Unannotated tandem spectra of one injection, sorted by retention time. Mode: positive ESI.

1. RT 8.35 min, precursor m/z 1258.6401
m/z          rel. int.
=========================
215.1429     14
223.0517     55
241.0620     8
271.2049     24
279.1136     36
335.1762     22
397.0596     8
453.1221     29
509.1846     68
510.1878     17
565.2470     28
566.2505     8
621.3098     100
622.3129     32

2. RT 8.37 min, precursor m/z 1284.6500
m/z          rel. int.
=========================
147.1170     4
215.1431     5
223.0519     16
244.9973     3
271.2051     6
279.1140     9
335.1768     5
433.1536     10
453.1227     8
509.1848     18
510.1881     4
565.2472     9
621.3103     100
622.3135     34

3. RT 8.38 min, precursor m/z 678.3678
m/z          rel. int.
=========================
141.1275     26
169.1223     26
223.0518     56
279.1143     31
439.2041     35
453.1243     28
495.2666     61
504.4054     88
505.4038     43
509.1839     67
551.3266     30
565.2469     36
607.3937     33
621.3102     100

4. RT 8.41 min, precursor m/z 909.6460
m/z          rel. int.
=========================
86.0968      1
89.0608      1
91.0579      1
103.0361     1
112.0883     1
125.0977     1
184.0732     9
215.0018     1
615.9479     1
654.1421     1
909.6487     100

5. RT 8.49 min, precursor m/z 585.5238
m/z          rel. int.
=========================
81.0707      1
121.1024     1
281.2515     1
585.5217     100

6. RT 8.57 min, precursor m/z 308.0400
m/z          rel. int.
=========================
162.0410     7
170.1000     13
172.1155     9
180.0444     22
204.0876     96
205.0907     10
234.0372     7
242.9810     16
255.9885     12
284.0194     17
285.0272     100
286.0312     13
287.0251     36
308.0432     13

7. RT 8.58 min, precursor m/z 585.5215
m/z          rel. int.
=========================
81.0706      1
95.0865      1
585.5218     100

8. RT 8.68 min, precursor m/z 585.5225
m/z          rel. int.
=========================
250.1776     100
585.5215     53

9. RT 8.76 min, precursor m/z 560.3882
m/z          rel. int.
=========================
81.0702      4
95.0855      6
109.1022     4
251.0465     35
252.0500     5
307.1085     61
308.1118     12
363.1284     4
363.1721     100
364.1754     26
419.2346     45
420.2381     14
475.2971     30
476.2997     11

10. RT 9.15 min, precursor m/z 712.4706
m/z          rel. int.
=========================
137.0963     11
151.1118     34
165.0911     28
193.1587     74
194.1621     12
221.1539     22
251.0468     34
307.1088     54
308.1115     10
363.1723     100
364.1759     26
419.2348     43
420.2386     11
475.2974     17

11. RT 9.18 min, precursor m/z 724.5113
m/z          rel. int.
=========================
85.0771      3
95.0862      2
119.0856     100
120.0889     11
129.0564     4
685.4493     3

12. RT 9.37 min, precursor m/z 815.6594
m/z          rel. int.
=========================
184.0732     1
815.6580     100

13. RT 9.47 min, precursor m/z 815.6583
m/z          rel. int.
=========================
184.0737     1
815.6586     100

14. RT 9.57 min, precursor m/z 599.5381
m/z          rel. int.
=========================
81.0706      2
95.0864      1
107.0865     1
121.1022     1
137.1087     1
342.3017     1
344.2640     1
599.5377     100

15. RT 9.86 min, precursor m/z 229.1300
m/z          rel. int.
=========================
106.0400     10
110.0714     5
120.0556     4
122.0714     5
146.0731     5
147.0684     29
147.0808     16
148.0749     4
148.0886     6
149.0826     7
161.0822     5
187.0979     35
188.1063     100
189.1118     15

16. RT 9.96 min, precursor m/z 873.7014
m/z          rel. int.
=========================
81.0705      1
95.0864      1
184.0754     1
486.8067     1
577.5287     1
873.7005     100

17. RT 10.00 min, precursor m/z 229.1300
m/z          rel. int.
=========================
106.0400     9
110.0715     4
122.0712     4
146.0717     4
147.0684     31
147.0808     15
148.0884     5
149.0822     6
161.0822     5
163.0977     4
187.0979     32
188.1062     100
189.1118     15
190.1080     4

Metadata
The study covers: Homo sapiens, Propionibacterium acnes
MS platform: Q Exactive
Study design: Hair follicle extracts were analysed to detect propimycin, a cyclic peptide potentially produced by Propionibacterium acnes in skin pores. Untargeted LC-MS was combined with targeted analysis. Samples include patient follicle extracts, colony samples, blanks and standards.
Preparation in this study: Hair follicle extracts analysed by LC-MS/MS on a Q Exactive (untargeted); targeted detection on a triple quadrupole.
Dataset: hair follicles propimycin detection
MassIVE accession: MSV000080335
